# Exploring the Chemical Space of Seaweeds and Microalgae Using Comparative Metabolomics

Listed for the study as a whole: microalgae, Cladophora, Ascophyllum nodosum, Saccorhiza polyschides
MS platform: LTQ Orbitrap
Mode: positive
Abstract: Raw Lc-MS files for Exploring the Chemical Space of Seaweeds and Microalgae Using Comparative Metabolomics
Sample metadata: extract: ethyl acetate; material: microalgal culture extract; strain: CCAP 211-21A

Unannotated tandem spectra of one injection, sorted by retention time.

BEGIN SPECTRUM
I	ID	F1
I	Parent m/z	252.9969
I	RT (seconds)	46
55.0237 = 4
86.0909 = 4
98.9842 = 100
123.9853 = 4
127.8364 = 4
139.0119 = 4
142.1543 = 4
174.9921 = 67
175.9953 = 6
176.9890 = 62
198.2277 = 4
201.0073 = 4
201.0591 = 9
203.9179 = 29
204.0027 = 7
221.0147 = 5
226.9165 = 5
249.2312 = 5
END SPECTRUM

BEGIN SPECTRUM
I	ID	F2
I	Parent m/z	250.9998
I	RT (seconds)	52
98.9841 = 73
122.9874 = 2
129.9690 = 2
132.1335 = 2
133.8646 = 2
159.0018 = 2
168.0043 = 2
174.9920 = 100
201.0607 = 3
203.9191 = 16
204.0031 = 4
215.9691 = 3
240.9726 = 2
END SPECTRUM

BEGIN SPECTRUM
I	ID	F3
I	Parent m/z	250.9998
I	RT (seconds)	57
80.9488 = 2
85.9119 = 2
86.9589 = 2
88.0008 = 2
98.9842 = 70
118.8983 = 2
119.0768 = 2
122.1312 = 2
133.1596 = 2
159.8059 = 2
164.1476 = 2
165.8055 = 2
174.9921 = 100
198.8506 = 2
203.9214 = 16
211.2271 = 2
235.9993 = 3
239.9697 = 2
END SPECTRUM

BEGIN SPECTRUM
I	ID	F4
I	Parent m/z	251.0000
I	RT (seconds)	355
55.9995 = 2
71.9272 = 3
72.9094 = 2
79.0523 = 2
96.0343 = 3
98.9261 = 2
98.9843 = 78
146.8374 = 2
163.0773 = 2
166.0843 = 3
174.9922 = 100
178.8061 = 3
183.1596 = 2
200.7902 = 2
201.0514 = 4
203.8308 = 3
203.9163 = 16
208.7984 = 3
END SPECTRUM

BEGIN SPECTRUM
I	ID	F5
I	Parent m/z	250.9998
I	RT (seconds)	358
58.9999 = 3
93.1043 = 2
95.9030 = 2
98.9841 = 63
116.9206 = 2
116.9510 = 2
119.0544 = 2
127.9643 = 2
137.8753 = 2
150.0071 = 2
161.0980 = 3
162.0030 = 2
174.9920 = 100
201.0520 = 4
203.8343 = 3
203.9191 = 14
226.2484 = 2
END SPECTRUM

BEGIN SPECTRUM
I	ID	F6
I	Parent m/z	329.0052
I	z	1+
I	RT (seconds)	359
98.9842 = 13
174.9920 = 31
176.9890 = 17
195.1229 = 3
203.9192 = 7
250.9997 = 52
252.0032 = 10
252.9967 = 100
END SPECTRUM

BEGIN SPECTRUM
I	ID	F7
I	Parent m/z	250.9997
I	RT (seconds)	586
58.0137 = 3
78.9971 = 2
83.0053 = 3
98.9841 = 68
104.9593 = 3
117.8393 = 3
117.8421 = 2
118.9532 = 3
136.8954 = 3
151.0751 = 3
173.1052 = 2
174.9920 = 100
178.8844 = 3
201.0425 = 4
203.8336 = 3
203.9171 = 17
231.0177 = 3
243.1450 = 3
END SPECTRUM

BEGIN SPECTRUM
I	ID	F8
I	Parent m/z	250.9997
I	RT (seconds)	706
55.9213 = 3
55.9741 = 3
57.9755 = 2
57.9860 = 4
75.0318 = 3
77.9334 = 2
98.9842 = 67
113.9187 = 3
121.0059 = 3
128.9757 = 3
137.8604 = 2
168.0157 = 2
174.9920 = 100
201.0470 = 4
203.9045 = 17
203.9883 = 3
204.1619 = 3
227.8912 = 3
END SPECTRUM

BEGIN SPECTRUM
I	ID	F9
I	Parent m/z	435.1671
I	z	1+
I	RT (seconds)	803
203.9038 = 3
267.0587 = 27
290.0746 = 7
294.1059 = 12
308.0312 = 12
390.1092 = 100
391.1125 = 12
391.2843 = 3
END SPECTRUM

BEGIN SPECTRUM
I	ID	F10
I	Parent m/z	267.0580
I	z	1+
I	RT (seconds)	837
72.9210 = 5
79.0163 = 5
137.8383 = 6
141.1678 = 6
180.0698 = 6
185.0242 = 6
201.0483 = 9
203.9019 = 37
203.9881 = 7
230.0473 = 6
232.9661 = 6
246.8967 = 6
247.1978 = 5
256.7466 = 10
267.0582 = 100
END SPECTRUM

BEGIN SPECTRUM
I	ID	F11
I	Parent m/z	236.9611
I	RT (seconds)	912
67.9039 = 6
87.8929 = 6
155.0366 = 33
156.0446 = 100
157.0338 = 11
157.0481 = 10
158.0415 = 31
179.1061 = 7
180.1094 = 17
181.0491 = 6
198.9860 = 12
200.9841 = 49
201.0437 = 6
203.8981 = 32
219.1378 = 12
219.1738 = 10
219.2099 = 8
236.9602 = 12
END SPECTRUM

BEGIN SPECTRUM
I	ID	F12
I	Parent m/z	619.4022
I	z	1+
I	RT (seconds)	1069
203.8928 = 11
203.9765 = 2
294.0657 = 2
329.1940 = 3
329.7840 = 3
387.2339 = 4
389.3324 = 2
391.2843 = 14
445.2783 = 5
448.8748 = 5
487.3237 = 4
503.3179 = 5
519.2762 = 4
545.3630 = 5
561.3607 = 12
562.3680 = 3
601.4486 = 3
619.4018 = 100
END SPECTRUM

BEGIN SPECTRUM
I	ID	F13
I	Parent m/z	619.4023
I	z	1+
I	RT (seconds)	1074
201.0345 = 3
203.8059 = 3
203.8902 = 14
203.9743 = 3
256.8307 = 3
329.1950 = 3
387.2350 = 5
389.3398 = 3
391.2843 = 17
445.2745 = 4
448.8822 = 5
472.9431 = 3
503.3196 = 6
519.2766 = 4
545.3604 = 3
561.3611 = 11
562.3667 = 3
619.4020 = 100
END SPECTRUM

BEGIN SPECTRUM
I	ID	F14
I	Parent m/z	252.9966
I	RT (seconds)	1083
98.9841 = 100
116.9944 = 2
174.9919 = 67
175.9951 = 5
176.9888 = 64
203.8964 = 6
END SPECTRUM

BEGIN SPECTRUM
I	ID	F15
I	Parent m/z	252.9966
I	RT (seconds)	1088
98.9841 = 100
174.9920 = 67
175.9952 = 6
176.9890 = 63
203.8949 = 5
END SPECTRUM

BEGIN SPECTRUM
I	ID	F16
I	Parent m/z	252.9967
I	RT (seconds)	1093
98.9841 = 100
174.9920 = 69
175.9954 = 5
176.9889 = 64
203.8967 = 6
END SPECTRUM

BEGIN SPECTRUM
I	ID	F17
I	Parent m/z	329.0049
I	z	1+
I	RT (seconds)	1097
98.9841 = 15
174.9920 = 34
176.9889 = 18
203.8945 = 2
250.9998 = 57
252.0032 = 10
252.9966 = 100
END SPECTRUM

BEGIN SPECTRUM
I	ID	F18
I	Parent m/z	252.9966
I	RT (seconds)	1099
98.9841 = 100
174.9919 = 75
175.9950 = 6
176.9889 = 67
179.9592 = 2
201.0368 = 3
203.8974 = 11
END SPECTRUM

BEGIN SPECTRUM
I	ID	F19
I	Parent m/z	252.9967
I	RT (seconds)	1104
68.0168 = 2
80.9039 = 2
84.1136 = 3
98.9841 = 100
102.0290 = 3
129.9985 = 3
142.8800 = 2
145.0018 = 2
152.1872 = 3
171.9610 = 3
174.9920 = 64
175.9960 = 5
176.9890 = 73
201.0339 = 5
203.8085 = 4
203.8939 = 18
217.0816 = 3
218.0694 = 3
END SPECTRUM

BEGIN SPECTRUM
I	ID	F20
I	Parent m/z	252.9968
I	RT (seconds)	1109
58.9056 = 4
69.9423 = 4
77.8950 = 4
82.0082 = 5
98.9842 = 100
128.1167 = 5
143.9706 = 4
162.0769 = 4
163.0463 = 4
174.9920 = 85
175.9948 = 5
176.9890 = 69
180.0882 = 4
194.9429 = 5
201.0336 = 6
203.8106 = 5
203.8959 = 25
203.9813 = 5
END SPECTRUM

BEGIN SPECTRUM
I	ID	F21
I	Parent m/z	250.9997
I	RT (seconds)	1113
76.9339 = 2
98.9841 = 76
111.8811 = 2
161.1436 = 2
167.1421 = 2
172.1693 = 2
174.9920 = 100
198.2253 = 2
203.8103 = 3
203.8943 = 15
220.2672 = 2
234.9068 = 2
END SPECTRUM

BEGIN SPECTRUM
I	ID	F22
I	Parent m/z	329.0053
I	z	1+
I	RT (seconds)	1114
98.9841 = 11
174.9920 = 34
176.9889 = 15
201.0348 = 2
203.8944 = 7
250.9998 = 58
252.0028 = 9
252.9967 = 100
END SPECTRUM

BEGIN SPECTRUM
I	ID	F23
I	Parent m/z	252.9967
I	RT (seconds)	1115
55.9180 = 5
63.9531 = 5
90.0503 = 5
98.9841 = 100
110.8415 = 4
111.0373 = 4
111.0849 = 5
126.9514 = 5
174.0625 = 5
174.9919 = 72
175.9964 = 7
176.9889 = 66
202.7731 = 5
203.8936 = 31
203.9787 = 6
226.7443 = 5
228.0887 = 5
243.7570 = 4
END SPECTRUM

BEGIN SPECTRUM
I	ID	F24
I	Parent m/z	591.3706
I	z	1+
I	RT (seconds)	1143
203.8978 = 4
391.2843 = 5
429.2807 = 2
487.3232 = 20
488.3279 = 5
545.3646 = 100
546.3678 = 30
END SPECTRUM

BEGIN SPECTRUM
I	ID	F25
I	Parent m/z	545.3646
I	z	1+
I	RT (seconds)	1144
201.0400 = 3
203.8980 = 12
213.1090 = 3
256.8400 = 2
288.9786 = 3
293.8277 = 4
370.6917 = 2
389.3526 = 3
391.2843 = 15
429.2831 = 3
445.2792 = 8
448.8865 = 5
487.3250 = 100
488.0596 = 3
488.3286 = 25
503.3198 = 82
504.3230 = 20
545.3647 = 3
END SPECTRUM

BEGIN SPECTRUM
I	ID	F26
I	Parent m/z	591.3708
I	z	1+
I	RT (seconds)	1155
203.8994 = 5
391.2843 = 7
429.2824 = 3
448.8859 = 2
487.3237 = 17
488.3276 = 3
545.3653 = 100
546.3687 = 32
END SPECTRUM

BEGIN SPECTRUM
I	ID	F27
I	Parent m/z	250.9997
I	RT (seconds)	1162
64.9444 = 4
64.9888 = 4
68.0238 = 3
68.8929 = 4
85.9207 = 4
98.9841 = 76
103.1109 = 3
123.1445 = 3
130.0515 = 4
164.8175 = 4
168.9571 = 4
174.9919 = 100
183.1687 = 5
192.1873 = 3
201.0399 = 5
203.8999 = 22
234.9528 = 3
237.2388 = 4
END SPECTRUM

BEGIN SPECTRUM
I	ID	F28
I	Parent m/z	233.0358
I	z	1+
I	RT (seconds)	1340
51.0583 = 4
56.9469 = 3
66.0899 = 3
82.9720 = 3
93.1173 = 3
109.9913 = 4
115.9220 = 3
124.0149 = 3
125.9973 = 4
138.0720 = 4
203.8096 = 5
203.8950 = 25
215.0253 = 12
233.0359 = 100
END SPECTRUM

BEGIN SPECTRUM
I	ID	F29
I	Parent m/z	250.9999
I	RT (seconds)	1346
55.9023 = 4
55.9129 = 4
63.9614 = 4
83.0606 = 5
95.9526 = 4
98.9841 = 66
143.1715 = 4
161.0093 = 3
162.9319 = 4
174.9919 = 100
183.0231 = 4
201.0325 = 5
203.8109 = 5
203.8950 = 26
203.9789 = 5
233.0345 = 8
END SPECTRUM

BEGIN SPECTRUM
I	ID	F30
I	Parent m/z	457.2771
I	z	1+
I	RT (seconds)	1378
174.9574 = 5
191.7791 = 5
203.8131 = 6
203.8970 = 29
256.7345 = 5
256.7888 = 5
256.9033 = 7
293.7933 = 5
313.1619 = 100
314.1657 = 12
369.2240 = 41
369.9362 = 5
370.2277 = 9
389.4064 = 6
391.2843 = 33
408.3422 = 5
434.8536 = 5
448.8639 = 11
END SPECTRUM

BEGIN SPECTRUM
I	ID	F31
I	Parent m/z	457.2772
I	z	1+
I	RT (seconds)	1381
185.1134 = 5
201.0316 = 5
203.8127 = 6
203.8980 = 28
203.9820 = 6
256.7426 = 7
268.7221 = 4
300.9149 = 5
313.1625 = 100
314.1658 = 12
326.8909 = 5
369.2252 = 34
389.3914 = 5
391.2843 = 32
405.3359 = 5
418.7874 = 5
418.9972 = 6
448.8618 = 7
END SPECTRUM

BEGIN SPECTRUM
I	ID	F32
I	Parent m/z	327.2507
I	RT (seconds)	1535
98.9841 = 7
174.9920 = 33
201.0228 = 2
203.8963 = 10
231.1164 = 12
249.1282 = 2
250.9996 = 100
291.1967 = 2
293.7963 = 2
302.6750 = 2
309.1631 = 67
END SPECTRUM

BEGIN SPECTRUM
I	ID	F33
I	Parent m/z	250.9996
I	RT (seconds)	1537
55.9031 = 5
67.0412 = 5
79.0108 = 6
87.0474 = 5
91.0350 = 4
98.9841 = 66
119.0393 = 4
145.1039 = 5
174.9920 = 100
178.0007 = 4
195.8785 = 5
201.0247 = 6
203.8038 = 6
203.8892 = 31
237.0956 = 5
END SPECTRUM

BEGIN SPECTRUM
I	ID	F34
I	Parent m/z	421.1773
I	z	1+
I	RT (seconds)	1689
128.0639 = 5
131.0489 = 9
133.0647 = 10
201.0222 = 6
203.8023 = 6
203.8868 = 31
256.9288 = 5
277.1582 = 100
278.1611 = 15
293.7057 = 6
299.1401 = 36
302.6837 = 7
329.7795 = 6
332.2317 = 5
347.0656 = 6
370.7543 = 6
389.3402 = 11
391.2838 = 23
END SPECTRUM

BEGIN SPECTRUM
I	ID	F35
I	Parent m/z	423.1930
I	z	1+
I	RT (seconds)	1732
133.0647 = 23
195.1222 = 3
203.8849 = 16
207.1314 = 3
256.8535 = 4
279.1738 = 100
280.1767 = 16
293.1673 = 3
293.6801 = 4
301.1555 = 46
302.1584 = 9
307.1513 = 3
328.7464 = 3
329.7413 = 4
373.7148 = 4
389.3217 = 5
391.9676 = 3
418.9779 = 3
END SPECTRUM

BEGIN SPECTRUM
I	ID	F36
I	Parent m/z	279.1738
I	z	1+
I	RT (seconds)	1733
67.0057 = 6
82.9013 = 6
97.0577 = 6
106.0695 = 7
124.0444 = 6
129.1441 = 6
133.0647 = 100
154.9881 = 6
188.1666 = 8
201.0188 = 9
203.8038 = 9
203.8661 = 8
203.8781 = 12
203.8875 = 40
244.2283 = 7
252.7766 = 7
256.7545 = 6
260.1904 = 7
END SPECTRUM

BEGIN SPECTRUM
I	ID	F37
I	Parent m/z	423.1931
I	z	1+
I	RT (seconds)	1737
133.0647 = 26
175.2228 = 3
201.0178 = 4
203.8817 = 17
203.9679 = 3
240.1542 = 3
256.7478 = 3
279.1739 = 100
280.1772 = 19
293.8309 = 3
301.1558 = 52
302.1593 = 6
319.1671 = 4
320.2877 = 3
329.7509 = 3
373.7087 = 4
389.3627 = 3
391.2838 = 11
END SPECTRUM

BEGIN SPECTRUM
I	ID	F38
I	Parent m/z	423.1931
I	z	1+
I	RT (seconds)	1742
119.1372 = 3
123.0974 = 3
133.0650 = 20
192.2232 = 4
203.7963 = 4
203.8811 = 21
208.2065 = 3
239.1493 = 5
256.7129 = 4
256.7257 = 3
256.8073 = 4
256.8422 = 4
279.1738 = 100
280.1775 = 13
293.8296 = 4
293.9619 = 4
301.1560 = 39
302.1593 = 7
END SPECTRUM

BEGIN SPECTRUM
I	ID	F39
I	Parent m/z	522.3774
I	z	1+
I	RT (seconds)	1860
203.8896 = 14
203.9730 = 3
236.1494 = 7
256.7780 = 2
256.7957 = 3
274.9867 = 2
294.0451 = 2
329.7527 = 3
339.1913 = 2
389.3215 = 2
389.3444 = 2
419.0294 = 2
430.7056 = 2
448.8307 = 5
449.3442 = 2
504.3671 = 100
505.1891 = 2
505.3705 = 19
END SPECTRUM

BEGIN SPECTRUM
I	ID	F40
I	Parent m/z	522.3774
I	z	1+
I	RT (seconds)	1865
147.1529 = 3
167.8110 = 3
168.0373 = 2
194.9726 = 3
201.0180 = 3
203.8861 = 14
236.1488 = 8
256.7548 = 2
293.7822 = 3
293.8305 = 3
329.7437 = 3
342.1382 = 2
389.3710 = 3
413.4722 = 3
443.3119 = 2
448.8223 = 7
504.3671 = 100
505.3702 = 15
END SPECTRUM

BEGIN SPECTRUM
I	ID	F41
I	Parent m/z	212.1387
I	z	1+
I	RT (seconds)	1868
134.0963 = 100
135.0997 = 95
183.0996 = 3
195.0990 = 4
196.1079 = 3
203.8852 = 11
203.9692 = 3
END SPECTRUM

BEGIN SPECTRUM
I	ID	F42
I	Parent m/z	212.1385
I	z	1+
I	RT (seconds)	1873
67.0164 = 2
96.1191 = 2
133.0880 = 2
134.0963 = 100
135.0996 = 85
181.0598 = 3
182.9357 = 3
195.0997 = 3
196.1064 = 3
200.8696 = 2
201.0202 = 4
203.8853 = 15
203.9695 = 5
209.2425 = 3
END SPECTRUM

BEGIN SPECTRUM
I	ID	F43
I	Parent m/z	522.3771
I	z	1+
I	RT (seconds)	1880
187.1382 = 2
201.0193 = 2
203.8907 = 13
203.9760 = 2
236.1493 = 9
350.3487 = 2
361.9352 = 2
380.0007 = 2
401.3400 = 2
405.7673 = 2
419.0258 = 2
448.8114 = 5
459.0325 = 2
475.3617 = 2
494.0378 = 2
504.3668 = 100
505.3709 = 20
515.9277 = 2
END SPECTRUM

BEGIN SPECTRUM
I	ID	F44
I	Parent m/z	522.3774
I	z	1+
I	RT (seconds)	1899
154.8121 = 2
201.0218 = 3
203.8887 = 13
236.1489 = 6
256.7375 = 3
256.7916 = 3
302.7048 = 2
329.7640 = 4
335.4080 = 3
360.0225 = 3
373.7160 = 3
398.3427 = 2
400.0594 = 2
410.6622 = 3
448.8448 = 5
472.9826 = 4
504.3667 = 100
505.3700 = 18
END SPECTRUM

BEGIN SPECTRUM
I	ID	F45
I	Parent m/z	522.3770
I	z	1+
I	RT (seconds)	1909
201.0190 = 4
203.8839 = 3
203.8921 = 14
236.1486 = 10
256.8347 = 3
266.1347 = 3
293.2400 = 3
293.7291 = 4
302.7242 = 2
346.3634 = 2
389.3474 = 3
429.0482 = 3
430.2820 = 2
448.8462 = 4
462.2538 = 3
467.0785 = 3
504.3666 = 100
505.3698 = 18
END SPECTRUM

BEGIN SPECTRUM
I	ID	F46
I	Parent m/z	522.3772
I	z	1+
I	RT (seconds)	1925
162.8191 = 2
201.0190 = 3
203.8943 = 12
236.1489 = 6
238.2926 = 3
256.7705 = 3
256.8013 = 3
276.2609 = 2
284.0781 = 2
287.0224 = 2
324.8895 = 2
353.1322 = 3
373.7060 = 3
389.3659 = 4
448.8536 = 5
472.9684 = 3
504.3668 = 100
505.3705 = 16
END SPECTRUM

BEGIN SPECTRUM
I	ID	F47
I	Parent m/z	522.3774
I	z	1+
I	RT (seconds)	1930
201.0198 = 2
203.8868 = 3
203.8947 = 12
203.9812 = 3
217.8835 = 2
236.1493 = 6
250.1808 = 2
255.1239 = 2
256.7148 = 3
256.7717 = 2
296.1573 = 3
335.4138 = 2
418.9816 = 3
447.2683 = 2
448.8459 = 5
472.9860 = 3
504.3669 = 100
505.3699 = 18
END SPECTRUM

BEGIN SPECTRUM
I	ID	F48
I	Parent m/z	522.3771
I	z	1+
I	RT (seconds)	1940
203.8842 = 5
203.8923 = 12
231.8029 = 2
236.1488 = 9
288.0208 = 2
288.0453 = 3
328.6757 = 2
373.7099 = 3
389.3802 = 2
418.9719 = 3
448.8136 = 2
448.8541 = 5
448.9006 = 3
453.5537 = 2
458.4023 = 2
480.7255 = 3
504.3667 = 100
505.3701 = 21
END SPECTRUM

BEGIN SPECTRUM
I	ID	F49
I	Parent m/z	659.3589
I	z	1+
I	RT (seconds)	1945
190.1299 = 5
203.8833 = 7
203.8910 = 24
248.1124 = 5
306.0131 = 6
347.0966 = 7
389.3145 = 6
405.1357 = 16
435.6611 = 5
448.8379 = 8
472.9773 = 6
497.3074 = 100
498.3111 = 23
595.9117 = 5
598.5396 = 5
635.2038 = 5
646.3278 = 6
652.3657 = 5
END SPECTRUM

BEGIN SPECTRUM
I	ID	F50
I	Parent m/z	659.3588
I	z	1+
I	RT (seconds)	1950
203.8857 = 4
203.8953 = 17
203.9804 = 4
347.0940 = 8
365.7464 = 3
373.6789 = 5
389.3402 = 5
405.1346 = 15
448.2661 = 3
448.8426 = 8
472.9567 = 4
497.3071 = 100
498.3106 = 18
567.5743 = 4
583.3877 = 3
613.2538 = 4
646.3329 = 5
652.2902 = 3
END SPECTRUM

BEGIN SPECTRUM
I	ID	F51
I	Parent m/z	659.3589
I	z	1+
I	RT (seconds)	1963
201.0213 = 3
203.8070 = 2
203.8914 = 13
203.9776 = 3
228.8996 = 3
294.8905 = 2
347.0942 = 7
389.3657 = 4
405.1363 = 12
448.8496 = 5
486.4185 = 2
497.3069 = 100
498.3103 = 21
509.8704 = 2
538.1702 = 2
544.9769 = 3
566.1083 = 2
646.3427 = 4
END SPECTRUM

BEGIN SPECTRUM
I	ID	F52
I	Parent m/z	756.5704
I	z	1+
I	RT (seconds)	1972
201.0219 = 3
203.8879 = 11
203.9717 = 2
236.1487 = 11
256.8150 = 3
389.3512 = 2
448.8429 = 4
454.3516 = 44
455.3549 = 10
472.3623 = 33
473.3672 = 7
476.3364 = 3
482.3826 = 6
500.3939 = 7
504.3672 = 73
505.3709 = 21
522.3775 = 100
523.3816 = 28
END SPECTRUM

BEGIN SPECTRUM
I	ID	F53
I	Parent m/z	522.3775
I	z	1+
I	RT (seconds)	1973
201.0214 = 3
203.8905 = 12
203.9761 = 2
236.1494 = 6
256.7179 = 2
258.9232 = 2
293.7178 = 3
335.3931 = 2
389.3747 = 2
448.8330 = 5
504.3671 = 100
505.3707 = 19
END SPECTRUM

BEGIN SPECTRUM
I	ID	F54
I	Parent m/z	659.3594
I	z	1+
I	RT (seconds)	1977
201.0207 = 3
203.8031 = 2
203.8786 = 3
203.8880 = 10
293.7766 = 3
293.8254 = 2
329.7455 = 3
347.0939 = 8
405.1360 = 15
406.1400 = 3
448.8250 = 4
497.3077 = 100
498.3104 = 20
498.4289 = 2
646.3081 = 3
END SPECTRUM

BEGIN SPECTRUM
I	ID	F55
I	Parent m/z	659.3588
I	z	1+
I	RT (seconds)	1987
203.8919 = 8
203.9024 = 2
347.0936 = 5
389.3857 = 3
405.1358 = 14
448.8526 = 3
473.0070 = 2
497.3069 = 100
498.3101 = 21
646.3443 = 3
END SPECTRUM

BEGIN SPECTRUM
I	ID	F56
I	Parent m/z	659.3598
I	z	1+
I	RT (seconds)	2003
201.0253 = 2
203.8860 = 3
203.8950 = 8
203.9081 = 2
203.9790 = 3
256.7384 = 3
347.0944 = 8
389.3815 = 2
405.1362 = 15
448.8326 = 3
473.0137 = 2
497.3079 = 100
498.3112 = 22
646.3145 = 3
END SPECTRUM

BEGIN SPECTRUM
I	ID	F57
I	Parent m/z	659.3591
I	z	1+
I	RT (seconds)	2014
201.0230 = 3
203.8851 = 2
203.8945 = 10
203.9113 = 2
203.9799 = 3
256.8259 = 2
347.0938 = 7
389.3506 = 3
405.1354 = 15
448.7699 = 2
448.8533 = 4
456.7869 = 2
457.8998 = 2
497.3069 = 100
498.3107 = 19
501.5299 = 2
590.0649 = 2
END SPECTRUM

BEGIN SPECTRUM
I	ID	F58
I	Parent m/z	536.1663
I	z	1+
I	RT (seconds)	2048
203.8991 = 7
281.0523 = 3
299.0618 = 71
448.8273 = 3
503.1078 = 69
519.1385 = 100
END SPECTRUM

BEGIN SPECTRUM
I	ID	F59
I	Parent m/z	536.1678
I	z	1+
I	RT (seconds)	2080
203.8967 = 9
256.7259 = 2
281.0506 = 3
299.0622 = 69
329.7556 = 2
448.8343 = 3
503.1084 = 71
504.1106 = 3
519.1395 = 100
520.1382 = 3
END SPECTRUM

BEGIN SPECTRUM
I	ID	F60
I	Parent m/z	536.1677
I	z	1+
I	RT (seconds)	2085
203.8966 = 10
281.0511 = 3
299.0622 = 70
329.7396 = 2
428.7681 = 2
448.8094 = 5
503.1085 = 68
504.1100 = 4
519.1398 = 100
520.1382 = 7
END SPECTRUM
